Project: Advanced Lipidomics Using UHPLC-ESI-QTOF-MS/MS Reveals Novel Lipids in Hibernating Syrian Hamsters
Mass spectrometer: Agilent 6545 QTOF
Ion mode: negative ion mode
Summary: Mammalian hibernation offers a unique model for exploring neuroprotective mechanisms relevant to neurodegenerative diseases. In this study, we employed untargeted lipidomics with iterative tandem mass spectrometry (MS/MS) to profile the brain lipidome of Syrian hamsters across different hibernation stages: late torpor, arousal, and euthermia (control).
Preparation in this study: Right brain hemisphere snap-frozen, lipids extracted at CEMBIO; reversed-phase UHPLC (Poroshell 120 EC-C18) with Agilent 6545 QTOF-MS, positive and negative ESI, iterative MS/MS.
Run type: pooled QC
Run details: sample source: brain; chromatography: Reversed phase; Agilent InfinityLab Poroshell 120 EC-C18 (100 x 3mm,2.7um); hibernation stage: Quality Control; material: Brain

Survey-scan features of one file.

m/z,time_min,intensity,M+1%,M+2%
103.040,0.75,1.3e3,-,-
143.044,0.75,1.3e3,-,-
216.049,0.75,1.3e3,-,-
402.109,0.75,1.2e3,-,-
313.115,0.75,9.9e2,-,-
213.015,0.75,9.6e2,-,-
189.088,0.75,8.1e2,-,-
217.012,0.76,4.5e3,-,-
325.125,0.76,4.4e3,14,-
227.065,0.76,4.1e3,-,-
139.984,0.76,3.9e3,-,-
317.139,0.76,3.6e3,-,-
223.019,0.76,3.0e3,-,-
184.059,0.76,2.8e3,-,-
298.114,0.76,2.6e3,-,-
222.134,0.76,2.6e3,-,-
228.039,0.76,2.6e3,-,-
222.098,0.76,2.5e3,26,-
100.041,0.76,2.3e3,-,-
251.992,0.76,2.2e3,-,-
243.039,0.76,2.0e3,-,-
206.010,0.76,1.9e3,-,-
305.023,0.76,1.8e3,-,-
132.066,0.76,1.7e3,-,-
252.144,0.76,1.7e3,-,-
312.129,0.76,1.5e3,-,-
391.096,0.76,1.5e3,-,-
131.070,0.76,1.4e3,-,-
403.000,0.76,1.3e3,-,-
183.005,0.76,1.2e3,-,-
220.082,0.76,1.1e3,-,-
156.027,0.76,1.1e3,-,-
359.118,0.76,1.0e3,-,-
101.002,0.76,9.4e2,-,-
200.032,0.76,9.3e2,-,-
221.984,0.76,9.1e2,-,-
230.986,0.76,8.5e2,-,-
373.178,0.76,8.2e2,-,-
256.092,0.76,7.4e2,-,-
273.050,0.77,3.5e3,-,-
